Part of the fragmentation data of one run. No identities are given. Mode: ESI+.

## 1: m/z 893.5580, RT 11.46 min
<moz>341.1938 538.2372 539.2390 540.2408 541.2535 575.4474 614.2478 615.2543 616.2612 618.2778 893.5599</moz>
<i>0.024 0.024 1.000 0.383 0.057 0.037 0.043 0.167 0.104 0.022 0.275</i>

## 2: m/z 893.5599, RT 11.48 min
<moz>538.2335 539.2391 540.2421 541.2406 542.2267 575.4437 576.4424 583.2301 614.2659 615.2587 616.2611 617.2728 893.5625</moz>
<i>0.027 1.000 0.419 0.069 0.043 0.036 0.032 0.059 0.031 0.271 0.102 0.021 0.262</i>

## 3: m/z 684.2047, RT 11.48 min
<moz>147.0419 167.0344 221.0667 225.0224 226.0243 239.0780 299.0506 317.1654 341.0082 355.0613 356.0637 359.0217 360.0159 369.1888 429.0782 430.0807 681.5792 682.6016</moz>
<i>0.190 0.382 0.526 0.260 0.212 0.557 0.282 0.258 0.760 1.000 0.345 0.563 0.223 0.308 0.904 0.384 0.199 0.614</i>

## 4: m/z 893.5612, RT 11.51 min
<moz>341.1981 538.2245 539.2395 540.2426 541.2477 575.4364 583.2330 614.2482 615.2576 616.2639 893.5566</moz>
<i>0.028 0.045 1.000 0.396 0.072 0.028 0.021 0.040 0.202 0.058 0.308</i>

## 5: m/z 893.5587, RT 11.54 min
<moz>539.2396 540.2446 541.2457 575.4409 615.2581 616.2610 891.6983 893.5555</moz>
<i>1.000 0.297 0.066 0.041 0.162 0.063 0.021 0.327</i>

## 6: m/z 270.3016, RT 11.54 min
<moz>184.1833 186.1996 226.2346 270.3002</moz>
<i>0.049 0.384 0.105 1.000</i>

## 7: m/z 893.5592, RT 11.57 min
<moz>539.2407 540.2424 541.2522 570.2512 575.4401 583.2344 615.2517 616.2607 617.2628 637.4159 827.7040 891.7106 893.5615</moz>
<i>1.000 0.409 0.038 0.031 0.038 0.024 0.228 0.178 0.027 0.024 0.025 0.021 0.294</i>

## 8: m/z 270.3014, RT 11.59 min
<moz>102.0947 134.9760 186.2002 226.2343 268.2488 270.3014</moz>
<i>0.032 0.027 0.318 0.100 0.041 1.000</i>

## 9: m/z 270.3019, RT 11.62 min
<moz>186.2019 187.1998 226.2361 270.3012</moz>
<i>0.220 0.039 0.116 1.000</i>

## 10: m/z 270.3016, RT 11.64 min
<moz>101.0404 186.2018 226.2372 270.3002</moz>
<i>0.033 0.401 0.177 1.000</i>

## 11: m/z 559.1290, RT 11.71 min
<moz>123.0138 283.1026 291.1036 327.2201 559.1315</moz>
<i>0.057 0.055 0.072 0.061 1.000</i>

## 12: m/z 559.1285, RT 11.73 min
<moz>209.0659 285.0906 291.1496 299.0459 391.2657 407.2077 559.1290</moz>
<i>0.069 0.064 0.068 0.064 0.077 0.070 1.000</i>

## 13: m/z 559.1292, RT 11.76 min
<moz>101.0390 122.9593 237.0946 383.1999 557.4406 559.1296</moz>
<i>0.066 0.065 0.073 0.069 0.081 1.000</i>

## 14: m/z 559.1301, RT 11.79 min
<moz>559.1280 559.3706 559.4288 559.5147</moz>
<i>0.562 0.113 0.076 1.000</i>

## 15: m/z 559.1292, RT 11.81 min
<moz>90.9453 123.0132 323.1473 355.1762 559.1313</moz>
<i>0.102 0.209 0.097 0.123 1.000</i>

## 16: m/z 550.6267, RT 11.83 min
<moz>181.0608 209.0602 296.3200 297.3188 298.3318 300.3195 355.0609 356.3834 485.0987 485.4034 550.6265</moz>
<i>0.011 0.012 0.022 0.021 0.037 0.010 0.017 0.012 0.011 0.010 1.000</i>

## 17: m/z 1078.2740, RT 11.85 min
<moz>281.0428 286.9910 355.0626 357.0562 361.0188 1078.2701</moz>
<i>0.023 0.022 0.023 0.021 0.024 1.000</i>

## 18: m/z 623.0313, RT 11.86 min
<moz>311.9367 329.9496 331.9477 333.9408 351.9511 393.9633 395.9602 413.9709 415.9649 455.9832 457.9743 475.9908 477.9864 478.9863 540.0050 541.0042 558.0127 623.0309</moz>
<i>0.056 0.044 0.150 0.050 0.107 0.276 0.082 0.150 0.123 0.171 0.069 0.221 0.288 0.062 0.887 0.083 0.274 1.000</i>

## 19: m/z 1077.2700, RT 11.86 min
<moz>355.0644 356.0631 357.0619 373.0954 429.0894 430.0804 446.1213 503.1163 1077.2701</moz>
<i>0.063 0.048 0.026 0.023 0.022 0.020 0.020 0.020 1.000</i>

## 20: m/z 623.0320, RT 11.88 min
<moz>269.9220 289.9293 329.9451 331.9445 351.9482 353.9464 393.9664 413.9706 415.9670 455.9821 457.9756 475.9895 477.9875 478.9871 540.0036 541.0104 558.0145 623.0315</moz>
<i>0.051 0.061 0.052 0.144 0.069 0.058 0.187 0.136 0.118 0.222 0.063 0.153 0.343 0.065 0.851 0.110 0.261 1.000</i>

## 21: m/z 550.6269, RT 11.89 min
<moz>296.3143 298.3369 356.3830 547.3123 547.3657 550.6266</moz>
<i>0.024 0.033 0.018 0.013 0.011 1.000</i>

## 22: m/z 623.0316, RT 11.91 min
<moz>290.9130 331.9424 351.9508 352.9383 353.9457 373.9548 393.9643 411.9770 413.9722 415.9662 455.9810 475.9867 477.9839 478.9844 540.0036 541.0040 558.0123 623.0307</moz>
<i>0.047 0.076 0.052 0.055 0.047 0.043 0.159 0.055 0.092 0.115 0.179 0.136 0.281 0.046 0.783 0.084 0.273 1.000</i>

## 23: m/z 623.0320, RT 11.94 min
<moz>289.9295 290.9158 331.9418 351.9548 371.9579 393.9647 413.9729 415.9632 455.9796 457.9762 475.9876 477.9863 478.9758 540.0034 541.0140 558.0159 559.0187 623.0319</moz>
<i>0.049 0.041 0.086 0.058 0.047 0.180 0.111 0.064 0.160 0.070 0.182 0.435 0.049 0.812 0.099 0.309 0.073 1.000</i>

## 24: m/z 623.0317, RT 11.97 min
<moz>247.9191 329.9489 331.9409 333.9384 351.9539 353.9454 393.9617 413.9689 415.9662 455.9857 475.9890 477.9869 478.9740 540.0031 541.0085 558.0146 623.0307</moz>
<i>0.039 0.059 0.095 0.038 0.089 0.043 0.143 0.110 0.102 0.161 0.219 0.289 0.065 0.734 0.067 0.280 1.000</i>

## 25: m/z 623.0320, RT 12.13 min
<moz>289.9296 331.9424 333.9422 351.9512 393.9619 395.9563 413.9688 415.9645 455.9839 457.9833 475.9893 477.9861 540.0035 541.0065 558.0159 623.0315</moz>
<i>0.043 0.088 0.039 0.077 0.179 0.069 0.120 0.090 0.152 0.038 0.182 0.316 0.798 0.116 0.289 1.000</i>

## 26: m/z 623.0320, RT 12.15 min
<moz>269.9231 289.9309 290.9130 331.9431 351.9512 353.9462 373.9579 393.9637 413.9690 415.9664 455.9817 457.9774 475.9881 477.9849 540.0041 541.0074 558.0154 623.0323</moz>
<i>0.040 0.064 0.041 0.109 0.063 0.045 0.044 0.186 0.127 0.127 0.168 0.067 0.193 0.309 0.889 0.104 0.314 1.000</i>

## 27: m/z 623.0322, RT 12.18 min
<moz>269.9251 289.9290 329.9481 331.9443 351.9518 353.9460 393.9623 413.9714 415.9656 455.9817 457.9785 475.9882 477.9858 478.9846 540.0043 541.0056 558.0135 623.0323</moz>
<i>0.050 0.060 0.047 0.118 0.077 0.051 0.190 0.128 0.118 0.159 0.060 0.205 0.318 0.052 0.902 0.095 0.289 1.000</i>

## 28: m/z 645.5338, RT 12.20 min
<moz>226.9335 256.2478 262.2389 264.2539 265.2565 280.2499 281.2539 500.4805 501.4829 502.4951 503.4991 504.5004 518.4877 519.4929 520.5061 521.5103 522.5162 627.5248</moz>
<i>0.062 0.068 0.147 0.748 0.203 0.314 0.068 0.216 0.109 1.000 0.329 0.068 0.188 0.118 0.925 0.358 0.088 0.054</i>

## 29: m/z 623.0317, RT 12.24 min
<moz>269.9215 287.9346 289.9303 331.9441 351.9511 353.9458 393.9633 395.9611 413.9707 415.9662 455.9826 457.9793 475.9889 477.9857 540.0038 541.0070 558.0154 623.0314</moz>
<i>0.037 0.039 0.059 0.100 0.077 0.040 0.194 0.040 0.139 0.113 0.152 0.059 0.202 0.322 0.851 0.103 0.275 1.000</i>

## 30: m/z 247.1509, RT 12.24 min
<moz>107.0306 124.0598 125.0616 148.0620 165.0907 189.0908</moz>
<i>0.101 1.000 0.052 0.185 0.070 0.038</i>

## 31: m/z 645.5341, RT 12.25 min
<moz>81.0371 121.0744 262.2386 264.2548 265.2586 280.2503 281.2517 500.4776 501.4799 502.4957 503.4981 504.5020 518.4903 519.4947 520.5056 521.5092 522.5186 627.5214</moz>
<i>0.064 0.053 0.177 0.861 0.211 0.340 0.075 0.255 0.049 0.833 0.358 0.068 0.203 0.116 1.000 0.369 0.077 0.060</i>

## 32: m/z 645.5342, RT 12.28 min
<moz>256.2484 262.2373 263.2422 264.2534 265.2601 280.2506 281.2522 500.4753 501.4848 502.4946 503.4975 504.5054 518.4905 519.4915 520.5054 521.5085 522.5140 644.0137</moz>
<i>0.056 0.191 0.065 0.833 0.173 0.305 0.087 0.229 0.061 0.822 0.344 0.047 0.212 0.132 1.000 0.302 0.067 0.088</i>

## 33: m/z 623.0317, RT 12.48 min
<moz>289.9305 331.9440 351.9514 393.9637 413.9705 415.9659 455.9827 457.9783 475.9891 477.9854 540.0035 541.0065 558.0150 623.0316</moz>
<i>0.041 0.081 0.058 0.158 0.116 0.103 0.147 0.047 0.183 0.300 0.799 0.090 0.272 1.000</i>

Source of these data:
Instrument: maXis
Study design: Crude extracts of Sarcophyton soft corals collected around Palau were profiled by LC-MS/MS to explore cembranoid diterpene chemistry. Samples cover two species and genetic clades from several reef sites, alongside reference cembranoid standards and blanks.
Sample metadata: method: C18 reverse phase, ESI positive, maXis; run type: blank
Data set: Sarcophyton coral samples from Palau
